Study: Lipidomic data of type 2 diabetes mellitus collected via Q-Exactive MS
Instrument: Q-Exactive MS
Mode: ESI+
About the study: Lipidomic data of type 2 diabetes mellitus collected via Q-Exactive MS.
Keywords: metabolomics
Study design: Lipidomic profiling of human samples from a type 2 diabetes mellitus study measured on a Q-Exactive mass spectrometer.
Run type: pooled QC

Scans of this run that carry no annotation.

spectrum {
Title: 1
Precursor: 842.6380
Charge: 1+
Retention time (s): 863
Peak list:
60.0815[34]
86.0970[155]
124.9998[81]
184.0732[1000]
185.0769[20]
784.5831[130]
785.5894[34]
}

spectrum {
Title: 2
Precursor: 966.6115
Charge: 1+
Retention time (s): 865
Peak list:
86.0969[152]
124.9998[81]
184.0731[1000]
772.5837[267]
773.5872[45]
}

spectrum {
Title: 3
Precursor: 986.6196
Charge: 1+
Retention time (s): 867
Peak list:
86.0969[195]
124.9998[98]
184.0730[1000]
792.5883[264]
793.5930[60]
}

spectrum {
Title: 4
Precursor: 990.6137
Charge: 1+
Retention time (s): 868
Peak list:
86.0969[193]
124.9998[110]
184.0731[1000]
185.0767[32]
795.6007[26]
796.5838[301]
797.5856[54]
}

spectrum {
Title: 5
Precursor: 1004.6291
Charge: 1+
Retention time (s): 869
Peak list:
86.0970[163]
124.9998[102]
184.0732[1000]
810.5997[296]
811.6020[54]
}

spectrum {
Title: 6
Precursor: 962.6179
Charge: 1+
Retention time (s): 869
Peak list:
86.0969[160]
124.9998[94]
184.0731[1000]
185.0764[21]
768.5888[249]
769.5927[47]
}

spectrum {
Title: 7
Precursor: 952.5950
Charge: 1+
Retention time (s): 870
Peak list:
86.0970[177]
124.9999[96]
184.0733[1000]
185.0769[24]
758.5698[229]
759.5687[42]
}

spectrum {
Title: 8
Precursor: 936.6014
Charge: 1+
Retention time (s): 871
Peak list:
86.0969[158]
124.9998[87]
184.0731[1000]
185.0768[22]
742.5734[234]
743.5767[48]
}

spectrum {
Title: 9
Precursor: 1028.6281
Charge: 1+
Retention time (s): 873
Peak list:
86.0969[180]
124.9998[105]
184.0731[1000]
834.5997[311]
835.6021[59]
}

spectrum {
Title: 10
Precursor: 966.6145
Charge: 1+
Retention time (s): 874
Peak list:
86.0969[160]
124.9998[99]
184.0731[1000]
772.5840[290]
773.5864[51]
}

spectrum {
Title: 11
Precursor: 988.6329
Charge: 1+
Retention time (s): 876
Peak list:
86.0970[162]
124.9999[100]
184.0732[1000]
185.0766[23]
794.6045[270]
795.6075[56]
}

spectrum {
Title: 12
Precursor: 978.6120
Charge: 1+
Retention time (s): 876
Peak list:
86.0969[174]
124.9998[99]
184.0731[1000]
185.0765[24]
784.5841[260]
785.5864[45]
}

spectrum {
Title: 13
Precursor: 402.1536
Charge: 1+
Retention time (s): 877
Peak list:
70.0531[173]
83.0608[74]
92.0239[46]
105.0703[48]
173.0207[67]
212.0678[75]
241.0953[161]
262.0840[46]
374.1471[1000]
402.1531[79]
}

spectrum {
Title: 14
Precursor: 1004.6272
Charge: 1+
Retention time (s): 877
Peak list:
86.0970[165]
124.9998[103]
184.0732[1000]
810.6002[313]
811.6022[59]
}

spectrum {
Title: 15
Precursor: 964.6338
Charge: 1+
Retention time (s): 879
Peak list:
86.0969[160]
124.9998[89]
184.0732[1000]
185.0767[41]
769.5914[37]
770.6039[236]
771.6081[39]
}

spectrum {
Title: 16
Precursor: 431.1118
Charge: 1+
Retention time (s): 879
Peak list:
85.0653[20]
92.0206[202]
116.9681[1000]
134.9791[96]
152.9881[23]
165.0908[99]
195.0358[994]
237.0827[768]
}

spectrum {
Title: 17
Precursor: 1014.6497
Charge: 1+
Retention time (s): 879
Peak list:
86.0969[202]
92.0221[31]
124.9998[119]
184.0732[1000]
820.6201[310]
821.6153[65]
}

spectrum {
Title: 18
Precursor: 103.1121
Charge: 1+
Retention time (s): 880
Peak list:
53.0031[367]
58.0659[150]
59.0499[92]
60.0452[165]
60.0532[86]
61.0292[1000]
67.9900[74]
72.0813[31]
74.0972[247]
92.0238[109]
}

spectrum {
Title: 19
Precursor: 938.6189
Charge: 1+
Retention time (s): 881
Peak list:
86.0970[161]
92.0187[22]
124.9999[89]
184.0733[1000]
185.0767[27]
744.5898[255]
745.5932[54]
}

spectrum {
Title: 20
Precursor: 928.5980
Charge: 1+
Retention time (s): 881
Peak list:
86.0970[146]
124.9999[74]
184.0732[1000]
185.0766[22]
734.5684[226]
735.5720[44]
}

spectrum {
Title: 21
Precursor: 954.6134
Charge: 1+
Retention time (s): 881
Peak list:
86.0969[151]
124.9998[90]
184.0731[1000]
760.5839[268]
761.5875[44]
}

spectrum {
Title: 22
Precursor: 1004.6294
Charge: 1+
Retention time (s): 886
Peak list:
86.0969[177]
124.9998[100]
184.0731[1000]
810.5997[292]
811.6031[66]
}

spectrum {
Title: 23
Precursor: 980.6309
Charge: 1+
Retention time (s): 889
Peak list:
86.0969[159]
124.9998[96]
184.0731[1000]
786.5993[265]
787.6030[46]
}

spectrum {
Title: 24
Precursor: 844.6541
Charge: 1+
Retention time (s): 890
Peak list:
60.0816[33]
86.0970[156]
124.9999[84]
184.0732[1000]
786.5999[112]
787.6024[25]
}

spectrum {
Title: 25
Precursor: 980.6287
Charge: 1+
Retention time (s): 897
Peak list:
86.0969[166]
124.9998[97]
184.0731[1000]
786.5995[289]
787.6025[50]
}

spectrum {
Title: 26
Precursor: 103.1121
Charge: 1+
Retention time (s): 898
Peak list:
53.0031[252]
58.0659[173]
59.0500[41]
60.0452[166]
60.0532[121]
60.0815[27]
61.0292[1000]
74.0971[254]
92.0194[113]
92.0257[36]
}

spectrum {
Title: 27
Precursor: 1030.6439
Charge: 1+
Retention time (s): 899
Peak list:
86.0969[171]
124.9999[111]
184.0731[1000]
836.6151[309]
837.6172[70]
}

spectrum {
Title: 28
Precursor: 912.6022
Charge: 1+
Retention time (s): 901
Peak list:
86.0969[154]
124.9998[88]
184.0732[1000]
718.5734[237]
719.5806[33]
}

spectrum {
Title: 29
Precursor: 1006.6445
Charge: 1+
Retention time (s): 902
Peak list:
86.0969[166]
124.9997[92]
184.0730[1000]
812.6149[302]
813.6179[56]
}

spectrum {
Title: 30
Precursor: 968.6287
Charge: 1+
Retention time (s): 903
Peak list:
86.0969[172]
124.9997[107]
184.0731[1000]
774.5992[288]
775.6028[50]
}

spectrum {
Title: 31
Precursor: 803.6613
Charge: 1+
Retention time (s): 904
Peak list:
60.0815[33]
86.0969[177]
124.9998[99]
184.0731[1000]
185.0767[114]
186.0776[47]
385.2732[31]
803.6521[27]
}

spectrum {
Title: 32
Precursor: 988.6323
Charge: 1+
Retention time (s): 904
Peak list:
86.0969[168]
124.9998[104]
184.0731[1000]
794.6046[274]
795.6080[61]
}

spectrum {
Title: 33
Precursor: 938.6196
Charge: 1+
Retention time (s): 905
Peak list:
86.0969[153]
116.9681[24]
124.9998[95]
184.0731[1000]
195.0363[28]
744.5890[229]
745.5941[54]
}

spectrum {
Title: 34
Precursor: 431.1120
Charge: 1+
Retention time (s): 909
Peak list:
92.0191[40]
116.9681[1000]
134.9783[90]
152.9890[42]
165.0913[47]
195.0360[944]
237.0827[790]
}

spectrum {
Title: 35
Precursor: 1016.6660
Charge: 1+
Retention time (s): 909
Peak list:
86.0970[173]
124.9997[94]
184.0732[1000]
822.6357[281]
823.6382[62]
}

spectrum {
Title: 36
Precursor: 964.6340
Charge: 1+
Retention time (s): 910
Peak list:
86.0969[158]
124.9998[94]
184.0731[1000]
770.6041[249]
771.6099[42]
}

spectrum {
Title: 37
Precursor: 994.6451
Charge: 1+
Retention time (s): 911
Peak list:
86.0969[167]
124.9998[105]
184.0731[1000]
185.0768[43]
799.6342[25]
800.6153[282]
801.6197[63]
}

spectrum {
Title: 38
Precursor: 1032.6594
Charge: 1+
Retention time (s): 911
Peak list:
86.0969[167]
124.9998[92]
184.0731[1000]
838.6306[312]
839.6335[56]
}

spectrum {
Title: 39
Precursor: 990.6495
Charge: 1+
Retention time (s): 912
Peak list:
86.0969[164]
124.9998[98]
184.0731[1000]
796.6207[266]
797.6238[51]
}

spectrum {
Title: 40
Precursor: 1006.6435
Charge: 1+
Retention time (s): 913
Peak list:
86.0969[164]
124.9998[97]
184.0731[1000]
185.0768[23]
812.6149[272]
813.6183[61]
}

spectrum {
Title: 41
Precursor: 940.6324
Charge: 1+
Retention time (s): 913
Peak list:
86.0969[135]
124.9998[80]
184.0731[1000]
746.6044[233]
747.6088[45]
}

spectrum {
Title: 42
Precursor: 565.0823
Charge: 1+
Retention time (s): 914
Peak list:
89.0601[91]
92.0218[50]
116.9681[622]
133.0857[47]
195.0359[1000]
268.9494[63]
310.9973[72]
329.0071[100]
371.0539[720]
372.0592[44]
}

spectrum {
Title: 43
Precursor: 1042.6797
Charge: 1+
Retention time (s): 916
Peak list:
86.0970[187]
124.9999[96]
184.0732[1000]
185.0765[21]
848.6511[298]
849.6528[70]
}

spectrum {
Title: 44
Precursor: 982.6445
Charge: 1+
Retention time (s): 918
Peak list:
86.0969[163]
124.9998[94]
184.0730[1000]
185.0766[21]
788.6151[256]
789.6178[52]
}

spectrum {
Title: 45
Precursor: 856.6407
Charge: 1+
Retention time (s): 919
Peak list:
60.0815[33]
86.0969[157]
124.9998[94]
184.0731[1000]
185.0764[20]
856.6417[111]
}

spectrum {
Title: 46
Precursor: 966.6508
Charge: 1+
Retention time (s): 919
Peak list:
86.0969[135]
124.9998[73]
184.0731[1000]
185.0765[23]
772.6198[272]
773.6215[59]
}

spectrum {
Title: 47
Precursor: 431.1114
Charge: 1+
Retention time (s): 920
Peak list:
116.9681[1000]
134.9789[116]
152.9889[22]
195.0358[939]
237.0826[794]
238.0853[25]
257.0510[21]
}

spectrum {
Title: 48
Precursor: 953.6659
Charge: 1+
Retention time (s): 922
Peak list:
86.0970[144]
124.9998[88]
184.0732[1000]
759.6358[149]
760.6390[25]
}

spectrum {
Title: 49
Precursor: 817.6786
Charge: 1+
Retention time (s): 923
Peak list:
60.0815[41]
86.0969[179]
87.1001[30]
104.1073[20]
124.9998[108]
184.0731[1000]
185.0767[172]
186.0776[86]
}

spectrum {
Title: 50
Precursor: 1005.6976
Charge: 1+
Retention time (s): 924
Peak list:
86.0968[152]
124.9997[94]
184.0730[1000]
811.6674[183]
812.6722[33]
}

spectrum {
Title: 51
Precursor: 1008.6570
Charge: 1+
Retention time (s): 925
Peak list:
86.0969[171]
98.9845[20]
124.9998[88]
184.0731[1000]
185.0767[88]
186.0772[32]
813.6740[56]
814.6306[204]
815.6339[32]
}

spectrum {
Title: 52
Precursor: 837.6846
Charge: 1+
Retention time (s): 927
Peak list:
60.0815[33]
86.0969[181]
124.9998[103]
146.9814[29]
184.0730[1000]
185.0765[21]
837.6829[29]
}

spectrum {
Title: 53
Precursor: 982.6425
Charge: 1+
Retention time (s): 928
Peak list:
86.0970[156]
124.9998[89]
184.0732[1000]
185.0767[72]
186.0775[22]
787.6610[42]
788.6151[203]
789.6177[44]
}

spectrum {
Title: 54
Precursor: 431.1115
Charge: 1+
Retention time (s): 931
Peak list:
116.9682[963]
134.9783[78]
152.9892[33]
165.0903[29]
195.0361[1000]
196.0396[31]
237.0827[776]
238.0872[33]
}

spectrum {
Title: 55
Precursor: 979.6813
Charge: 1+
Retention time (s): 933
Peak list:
86.0970[140]
124.9998[98]
184.0732[1000]
785.6531[147]
786.6301[33]
}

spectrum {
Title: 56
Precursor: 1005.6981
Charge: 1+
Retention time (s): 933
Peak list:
86.0970[163]
124.9999[91]
184.0732[1000]
810.6000[28]
811.6723[160]
812.6759[27]
}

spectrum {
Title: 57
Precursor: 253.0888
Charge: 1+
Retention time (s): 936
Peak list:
59.0612[1000]
108.9268[741]
116.9681[598]
126.9372[129]
132.9628[224]
150.9553[56]
168.9838[558]
193.0028[58]
195.0359[454]
211.0302[82]
}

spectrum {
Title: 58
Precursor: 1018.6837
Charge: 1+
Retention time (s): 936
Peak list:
86.0970[163]
124.9998[105]
146.9816[28]
184.0732[1000]
185.0768[22]
823.6447[46]
824.6500[273]
825.6554[52]
}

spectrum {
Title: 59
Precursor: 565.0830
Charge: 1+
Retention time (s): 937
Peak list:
116.9681[629]
118.9837[40]
184.8559[35]
195.0360[1000]
268.9497[69]
310.9961[63]
329.0070[93]
353.0438[27]
371.0540[674]
372.0573[29]
}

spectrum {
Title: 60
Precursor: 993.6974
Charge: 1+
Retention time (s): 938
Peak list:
86.0970[152]
124.9998[96]
184.0731[1000]
799.6671[180]
800.6710[33]
}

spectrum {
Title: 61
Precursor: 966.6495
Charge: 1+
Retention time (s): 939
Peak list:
86.0969[140]
124.9998[85]
184.0731[1000]
772.6194[203]
773.6400[85]
}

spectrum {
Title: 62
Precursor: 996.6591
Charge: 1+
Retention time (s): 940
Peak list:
86.0969[159]
92.0220[35]
124.9998[95]
184.0731[1000]
185.0766[98]
186.0775[40]
801.6713[57]
802.6323[166]
803.6362[27]
}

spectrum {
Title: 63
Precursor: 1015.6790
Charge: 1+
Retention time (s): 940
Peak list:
71.0736[61]
86.0969[303]
124.9997[56]
146.9815[213]
184.0731[624]
638.5829[618]
639.5864[121]
762.5792[258]
821.6488[1000]
822.6427[393]
}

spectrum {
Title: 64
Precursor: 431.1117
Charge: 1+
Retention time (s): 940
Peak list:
116.9681[1000]
134.9785[85]
152.9892[39]
195.0359[973]
196.0391[24]
237.0826[738]
238.0854[24]
}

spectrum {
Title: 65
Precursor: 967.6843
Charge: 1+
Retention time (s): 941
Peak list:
86.0969[149]
124.9998[86]
184.0731[1000]
185.0766[27]
772.6203[36]
773.6483[144]
774.6478[33]
}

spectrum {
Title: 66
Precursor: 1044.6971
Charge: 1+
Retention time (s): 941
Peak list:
86.0969[172]
124.9998[107]
184.0731[1000]
850.6664[315]
851.6693[61]
}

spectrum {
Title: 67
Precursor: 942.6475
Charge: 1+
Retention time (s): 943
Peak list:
86.0969[145]
92.0220[38]
124.9997[63]
184.0732[1000]
185.0767[20]
748.6198[216]
749.6232[34]
}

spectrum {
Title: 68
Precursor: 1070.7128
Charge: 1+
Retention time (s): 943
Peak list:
86.0970[164]
98.9845[20]
124.9998[103]
184.0731[1000]
185.0766[22]
876.6826[306]
877.6851[79]
}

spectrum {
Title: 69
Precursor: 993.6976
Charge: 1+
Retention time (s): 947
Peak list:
86.0970[144]
124.9998[92]
184.0732[1000]
799.6672[174]
800.6676[35]
}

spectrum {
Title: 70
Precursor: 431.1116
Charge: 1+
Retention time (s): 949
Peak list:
116.9681[1000]
134.9784[83]
152.9889[32]
195.0359[954]
196.0393[21]
237.0826[735]
}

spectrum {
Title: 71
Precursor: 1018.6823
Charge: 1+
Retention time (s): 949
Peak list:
86.0969[156]
92.0213[28]
124.9998[86]
184.0731[1000]
185.0767[21]
823.6465[31]
824.6526[332]
825.6537[58]
}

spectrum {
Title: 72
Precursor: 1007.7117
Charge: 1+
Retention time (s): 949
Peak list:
86.0970[155]
124.9999[89]
184.0732[1000]
185.0766[23]
813.6842[188]
814.6888[36]
}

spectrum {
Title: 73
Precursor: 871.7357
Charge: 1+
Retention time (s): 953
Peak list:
86.0970[139]
92.0241[35]
124.9999[93]
184.0732[1000]
185.0768[23]
813.6841[102]
}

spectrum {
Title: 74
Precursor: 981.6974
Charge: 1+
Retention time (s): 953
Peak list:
86.0970[153]
124.9999[93]
184.0731[1000]
787.6691[158]
788.6758[43]
}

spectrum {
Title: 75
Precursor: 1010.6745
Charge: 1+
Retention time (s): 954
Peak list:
86.0969[168]
87.1003[32]
98.9845[24]
124.9997[114]
184.0731[1000]
185.0766[198]
186.0777[70]
814.6863[30]
815.6893[136]
816.6575[82]
}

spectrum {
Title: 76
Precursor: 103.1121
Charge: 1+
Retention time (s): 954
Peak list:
53.0031[383]
53.9983[25]
58.0659[109]
59.0499[128]
60.0452[162]
60.0532[70]
61.0292[1000]
67.9899[56]
74.0971[197]
84.0812[27]
}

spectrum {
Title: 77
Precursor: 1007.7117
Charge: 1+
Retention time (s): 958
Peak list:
86.0969[151]
124.9998[90]
184.0731[1000]
813.6830[172]
814.6854[39]
}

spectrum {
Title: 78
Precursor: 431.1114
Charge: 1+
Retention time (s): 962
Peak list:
116.9682[1000]
134.9783[75]
152.9888[39]
195.0360[972]
237.0827[768]
}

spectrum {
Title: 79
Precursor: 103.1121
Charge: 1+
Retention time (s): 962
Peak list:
53.0031[360]
58.0659[153]
59.0500[105]
60.0452[167]
60.0533[112]
61.0292[1000]
67.9900[62]
74.0971[314]
84.0815[31]
92.0204[31]
}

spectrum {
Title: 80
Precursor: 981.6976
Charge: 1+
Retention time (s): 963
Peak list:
86.0969[136]
124.9998[88]
184.0731[1000]
787.6681[168]
788.6736[31]
}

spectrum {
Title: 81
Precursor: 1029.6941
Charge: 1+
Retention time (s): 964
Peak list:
86.0970[179]
146.9816[226]
184.0735[29]
306.2776[56]
652.5999[652]
653.5999[99]
776.5913[173]
777.5934[36]
835.6654[1000]
836.6697[206]
}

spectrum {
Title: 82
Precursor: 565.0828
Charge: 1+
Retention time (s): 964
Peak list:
116.9681[647]
118.9839[41]
159.0148[33]
184.8559[37]
195.0360[1000]
268.9496[55]
310.9963[63]
329.0071[97]
371.0538[682]
372.0568[42]
}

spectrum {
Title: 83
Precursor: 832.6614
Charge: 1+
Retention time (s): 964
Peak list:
86.0970[102]
87.1004[23]
92.0208[32]
125.0000[48]
146.9824[16]
184.0732[527]
185.0767[73]
186.0776[62]
670.6168[11]
832.6632[1000]
}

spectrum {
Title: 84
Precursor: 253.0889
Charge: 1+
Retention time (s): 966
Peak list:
59.0612[1000]
108.9268[714]
116.9681[561]
126.9372[135]
132.9629[182]
150.9555[49]
168.9839[493]
193.0031[54]
195.0359[464]
211.0307[59]
}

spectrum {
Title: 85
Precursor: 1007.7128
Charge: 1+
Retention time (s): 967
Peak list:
86.0970[149]
124.9998[96]
184.0732[1000]
813.6837[182]
814.6868[33]
}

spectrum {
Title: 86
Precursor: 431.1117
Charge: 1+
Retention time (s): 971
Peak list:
92.0186[23]
116.9681[921]
134.9784[78]
152.9890[30]
195.0359[1000]
196.0394[21]
237.0826[721]
}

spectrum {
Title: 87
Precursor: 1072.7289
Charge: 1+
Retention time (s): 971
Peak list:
86.0969[174]
98.9845[21]
124.9999[110]
184.0731[1000]
185.0766[25]
878.6981[303]
879.7012[76]
}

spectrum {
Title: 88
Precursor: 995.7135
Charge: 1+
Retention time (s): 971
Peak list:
86.0969[150]
124.9997[92]
184.0730[1000]
801.6824[164]
802.6843[41]
}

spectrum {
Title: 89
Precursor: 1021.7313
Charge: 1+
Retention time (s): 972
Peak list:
86.0969[158]
124.9999[95]
184.0732[1000]
185.0768[27]
826.6656[25]
827.6974[186]
828.6928[55]
}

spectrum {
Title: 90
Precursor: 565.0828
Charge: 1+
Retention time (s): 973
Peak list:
116.9681[621]
159.0149[32]
184.8558[33]
195.0358[1000]
268.9497[57]
310.9959[57]
329.0063[85]
353.0427[31]
371.0537[656]
372.0570[41]
}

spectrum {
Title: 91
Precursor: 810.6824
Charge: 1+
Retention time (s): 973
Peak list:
82.0655[49]
86.0969[232]
124.9997[119]
146.9817[67]
184.0731[1000]
250.2523[52]
262.2524[707]
280.2629[53]
630.6190[101]
792.6710[98]
}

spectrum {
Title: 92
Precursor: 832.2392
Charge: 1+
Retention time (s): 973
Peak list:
73.0474[818]
91.0578[574]
149.0446[269]
167.0552[320]
184.0731[243]
225.0424[283]
239.0945[431]
285.0092[388]
299.0613[727]
355.0693[1000]
}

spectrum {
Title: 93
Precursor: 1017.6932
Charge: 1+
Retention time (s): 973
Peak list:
71.0736[36]
86.0970[250]
146.9816[230]
184.0737[29]
640.5992[642]
641.6036[125]
764.5906[245]
765.5955[43]
823.6651[1000]
824.6680[230]
}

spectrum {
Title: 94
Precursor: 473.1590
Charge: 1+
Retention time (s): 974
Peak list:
116.9681[1000]
134.9787[112]
152.9898[29]
195.0358[985]
237.0826[910]
238.0867[31]
243.9560[23]
}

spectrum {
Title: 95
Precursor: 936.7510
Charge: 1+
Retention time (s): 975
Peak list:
86.0970[175]
124.9998[111]
184.0732[1000]
280.2628[28]
878.6995[200]
879.6958[23]
}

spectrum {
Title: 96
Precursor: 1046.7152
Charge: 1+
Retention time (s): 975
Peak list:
86.0970[175]
98.9845[22]
104.1072[21]
124.9999[98]
184.0732[1000]
852.6829[303]
853.6863[73]
}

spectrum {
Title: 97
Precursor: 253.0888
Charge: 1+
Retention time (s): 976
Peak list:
59.0612[1000]
108.9268[767]
116.9682[568]
126.9371[128]
132.9630[180]
150.9555[43]
168.9838[491]
193.0027[52]
195.0360[450]
211.0312[65]
}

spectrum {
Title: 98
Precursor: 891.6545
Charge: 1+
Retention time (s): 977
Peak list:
86.0970[537]
116.9680[133]
146.9816[370]
184.0732[591]
195.0359[125]
640.6011[804]
641.6015[208]
764.5906[276]
823.6653[1000]
824.6683[277]
}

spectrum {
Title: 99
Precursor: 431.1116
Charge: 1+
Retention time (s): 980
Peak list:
116.9680[958]
134.9783[85]
152.9890[38]
195.0358[1000]
237.0824[826]
238.0859[27]
}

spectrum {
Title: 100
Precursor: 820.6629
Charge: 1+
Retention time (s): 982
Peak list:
86.0969[30]
92.0190[8]
124.9997[17]
184.0731[126]
185.0763[26]
186.0780[11]
820.6621[1000]
}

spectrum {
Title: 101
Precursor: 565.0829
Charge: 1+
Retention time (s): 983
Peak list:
116.9681[584]
118.9838[36]
159.0147[34]
184.8559[36]
195.0359[1000]
268.9495[62]
310.9969[58]
329.0071[98]
371.0538[667]
372.0569[38]
}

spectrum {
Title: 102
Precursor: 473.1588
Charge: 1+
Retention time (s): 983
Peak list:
92.0232[63]
116.9681[939]
134.9786[102]
195.0360[1000]
196.0395[30]
237.0825[996]
238.0868[31]
413.2646[125]
}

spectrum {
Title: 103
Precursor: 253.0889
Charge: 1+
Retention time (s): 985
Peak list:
59.0612[1000]
92.0233[44]
108.9268[596]
116.9681[501]
126.9371[92]
132.9629[161]
150.9733[39]
168.9839[394]
195.0360[435]
211.0307[52]
}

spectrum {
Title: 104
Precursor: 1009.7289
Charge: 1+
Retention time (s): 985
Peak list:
86.0969[158]
124.9997[96]
184.0730[1000]
815.6983[190]
816.7020[38]
}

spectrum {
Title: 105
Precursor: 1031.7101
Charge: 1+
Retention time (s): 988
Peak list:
86.0969[224]
146.9816[214]
282.2787[130]
308.2940[61]
310.3098[106]
654.6147[640]
655.6197[91]
778.6061[244]
837.6809[1000]
838.6832[183]
}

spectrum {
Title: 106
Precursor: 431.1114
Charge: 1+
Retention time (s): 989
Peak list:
116.9681[1000]
134.9785[71]
152.9888[41]
195.0358[926]
196.0391[25]
237.0825[728]
238.0851[25]
}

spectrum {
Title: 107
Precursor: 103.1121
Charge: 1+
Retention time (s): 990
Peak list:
53.0030[203]
58.0658[177]
59.0499[111]
60.0452[155]
60.0532[96]
61.0292[1000]
72.0815[33]
74.0971[416]
75.1004[31]
92.0213[36]
}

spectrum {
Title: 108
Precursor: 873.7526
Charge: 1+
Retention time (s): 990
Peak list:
86.0969[168]
116.9681[214]
124.9998[100]
184.0732[1000]
185.0766[98]
186.0781[45]
195.0359[319]
815.7025[58]
}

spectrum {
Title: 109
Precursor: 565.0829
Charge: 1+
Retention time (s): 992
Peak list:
116.9681[597]
118.9837[48]
159.0147[29]
195.0359[1000]
268.9495[66]
310.9964[49]
329.0070[88]
353.0426[29]
371.0539[684]
372.0571[40]
}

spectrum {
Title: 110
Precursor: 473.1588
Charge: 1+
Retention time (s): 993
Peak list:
59.0611[21]
92.0196[32]
116.9681[1000]
134.9787[82]
152.9896[26]
195.0360[956]
237.0827[976]
413.2654[22]
}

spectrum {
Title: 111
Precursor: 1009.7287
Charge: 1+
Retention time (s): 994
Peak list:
86.0969[150]
124.9998[99]
184.0731[1000]
815.6988[182]
816.7018[31]
}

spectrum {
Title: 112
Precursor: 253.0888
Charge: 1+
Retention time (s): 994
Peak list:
59.0612[1000]
108.9268[564]
116.9681[529]
126.9370[97]
132.9629[144]
150.9556[33]
168.9838[423]
193.0032[40]
195.0360[466]
211.0306[43]
}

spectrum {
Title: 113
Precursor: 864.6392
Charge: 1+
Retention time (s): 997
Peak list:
184.0738[24]
217.0177[438]
670.6099[1000]
671.6133[201]
}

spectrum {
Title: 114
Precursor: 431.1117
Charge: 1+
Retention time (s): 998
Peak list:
116.9681[963]
134.9783[66]
152.9892[44]
195.0359[1000]
196.0396[30]
237.0826[805]
238.0863[37]
}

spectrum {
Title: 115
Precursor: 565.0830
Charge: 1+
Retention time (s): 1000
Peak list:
116.9681[625]
118.9838[35]
159.0146[32]
184.8557[30]
195.0359[1000]
268.9493[72]
310.9966[62]
329.0070[100]
371.0539[738]
372.0575[38]
}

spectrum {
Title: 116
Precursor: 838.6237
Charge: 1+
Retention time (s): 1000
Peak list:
86.0970[261]
146.9816[227]
184.0733[127]
217.0176[664]
644.5943[1000]
645.5976[158]
654.6151[225]
655.6193[147]
778.6019[99]
779.6126[73]
}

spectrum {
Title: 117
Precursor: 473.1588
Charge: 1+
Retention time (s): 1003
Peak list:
116.9681[1000]
134.9782[65]
152.9890[41]
195.0359[892]
237.0826[684]
238.0855[39]
413.2667[52]
}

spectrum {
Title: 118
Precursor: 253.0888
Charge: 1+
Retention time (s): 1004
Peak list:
59.0612[1000]
108.9268[630]
116.9681[479]
126.9371[98]
132.9629[157]
150.9555[39]
168.9838[504]
193.0027[43]
195.0360[439]
211.0307[62]
}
